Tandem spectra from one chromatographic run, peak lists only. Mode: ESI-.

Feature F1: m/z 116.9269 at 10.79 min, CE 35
mass=60.9916, height=1
mass=73.0279, height=1
mass=99.9242, height=21
mass=116.9269, height=100

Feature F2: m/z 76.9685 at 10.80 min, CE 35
mass=59.9658, height=1
mass=76.9685, height=100

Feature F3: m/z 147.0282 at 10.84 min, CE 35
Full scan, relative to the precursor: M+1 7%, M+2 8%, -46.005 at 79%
mass=80.8775, height=18
mass=85.0280, height=31
mass=87.0072, height=78
mass=129.0172, height=36
mass=147.0281, height=100

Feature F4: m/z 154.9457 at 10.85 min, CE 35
mass=65.0134, height=1
mass=71.0124, height=2
mass=83.0124, height=1
mass=97.9903, height=1
mass=111.0803, height=1
mass=117.8845, height=1
mass=129.8497, height=1
mass=136.9348, height=1
mass=138.1391, height=1
mass=154.9460, height=100

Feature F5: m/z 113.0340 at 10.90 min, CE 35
mass=68.9942, height=100
mass=76.9684, height=18
mass=94.9789, height=16
mass=113.0338, height=27

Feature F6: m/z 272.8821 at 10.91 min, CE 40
mass=116.9270, height=100
mass=254.8717, height=3

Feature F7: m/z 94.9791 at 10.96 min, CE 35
mass=76.9685, height=100
mass=94.9791, height=52

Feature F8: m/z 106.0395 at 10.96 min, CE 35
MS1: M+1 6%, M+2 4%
mass=64.0177, height=8
mass=65.0130, height=14
mass=77.8835, height=2
mass=92.9914, height=2
mass=106.0395, height=100

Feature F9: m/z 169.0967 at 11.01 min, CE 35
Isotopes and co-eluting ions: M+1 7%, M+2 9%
mass=65.0745, height=3
mass=71.0121, height=9
mass=78.9575, height=8
mass=87.0073, height=5
mass=96.9682, height=8
mass=125.0955, height=9
mass=164.8782, height=3
mass=169.0967, height=100

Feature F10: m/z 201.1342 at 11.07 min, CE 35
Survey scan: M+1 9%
mass=78.9574, height=9
mass=112.0865, height=6
mass=114.0545, height=56
mass=131.0810, height=41
mass=156.0761, height=100
mass=201.1337, height=26

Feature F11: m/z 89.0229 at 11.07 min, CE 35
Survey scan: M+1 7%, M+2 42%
mass=59.6808, height=4
mass=66.4095, height=3
mass=70.3112, height=4
mass=72.7357, height=3
mass=73.0100, height=13
mass=74.5777, height=3
mass=89.0228, height=100

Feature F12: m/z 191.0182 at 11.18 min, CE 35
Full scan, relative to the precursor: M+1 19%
mass=57.0329, height=3
mass=85.0279, height=30
mass=87.0071, height=45
mass=111.0071, height=100
mass=129.0179, height=8
mass=191.0180, height=6

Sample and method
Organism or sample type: Mus musculus
MS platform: Thermo Q Exactive Orbitrap
This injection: genotype: wild type; material: placenta; method: HILIC, polarity switching, 13C-glucose tracing; chromatography: HILIC; SeQuant ZIC-HILIC (150 x 2.1mm,5um)
Dataset: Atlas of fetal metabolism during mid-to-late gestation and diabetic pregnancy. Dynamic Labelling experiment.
